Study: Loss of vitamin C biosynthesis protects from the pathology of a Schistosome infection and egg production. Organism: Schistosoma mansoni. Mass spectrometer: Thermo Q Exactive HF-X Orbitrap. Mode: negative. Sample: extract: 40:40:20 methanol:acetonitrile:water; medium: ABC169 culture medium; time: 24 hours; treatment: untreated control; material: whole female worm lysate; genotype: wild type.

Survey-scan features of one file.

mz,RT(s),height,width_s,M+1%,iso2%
370.881,854,1.6e5,30,28,-
246.981,854,1.3e5,10,-,-
232.937,854,1.3e5,20,-,-
370.936,854,9.8e4,29,-,-
94.993,855,3.5e5,15,-,-
407.902,855,2.4e5,22,-,-
105.019,855,2.1e5,61,-,-
111.020,855,2.1e5,20,-,-
330.921,855,2.0e5,20,-,-
185.118,855,2.0e5,30,-,-
181.072,855,1.2e5,20,-,-
212.075,855,9.9e4,51,-,-
258.921,855,9.6e4,19,-,-
222.028,856,2.9e5,51,-,-
352.925,856,1.4e5,42,-,-
283.258,856,1.0e5,20,-,-
283.255,856,1.0e5,21,-,-
171.139,856,9.7e4,30,-,-
156.991,857,1.8e6,10,-,-
137.003,857,1.7e6,21,-,-
142.051,857,2.3e5,20,-,-
141.019,857,1.2e5,21,-,-
147.030,857,1.1e5,19,-,-
166.023,858,3.2e6,5,-,-
208.935,858,1.0e6,57,-,-
135.045,858,6.7e5,39,-,-
165.058,858,4.1e5,5,-,-
119.037,858,1.4e5,7,-,-
255.308,858,1.3e5,21,-,-
334.969,858,1.2e5,62,-,-
142.020,859,2.5e5,31,-,-
89.026,859,2.2e5,21,-,-
110.025,859,1.5e5,30,-,-
285.271,859,1.3e5,22,-,-
165.067,859,1.1e5,30,-,-
213.186,859,9.6e4,38,-,-
126.017,861,2.8e5,30,-,-
172.831,863,1.6e5,5,-,-
166.023,864,2.7e6,10,-,-
94.993,864,3.9e5,14,-,-
156.001,864,2.6e5,58,-,-
120.035,864,1.5e5,43,-,-
141.019,864,1.3e5,21,-,-
165.025,864,1.2e5,15,-,-
139.007,864,1.2e5,40,-,-
202.072,864,9.8e4,27,-,-
101.061,865,1.8e6,14,-,-
171.103,865,4.9e5,37,-,-
164.980,865,3.5e5,9,9,-
209.934,865,1.1e5,56,-,-
94.981,866,2.1e6,7,-,-
112.985,866,3.7e5,35,-,-
192.067,866,1.9e5,30,-,-
310.915,866,1.4e5,40,-,-
255.225,866,1.2e5,6,-,-
199.134,866,1.2e5,39,-,-
88.042,866,1.1e5,20,-,-
177.040,866,9.8e4,31,-,-
299.002,868,1.7e5,51,-,-
266.090,868,1.5e5,30,-,-
76.970,868,1.2e5,40,-,-
255.226,868,1.2e5,7,-,-
158.970,868,1.2e5,42,-,-
274.948,868,9.8e4,15,-,-
137.035,868,9.5e4,13,-,-
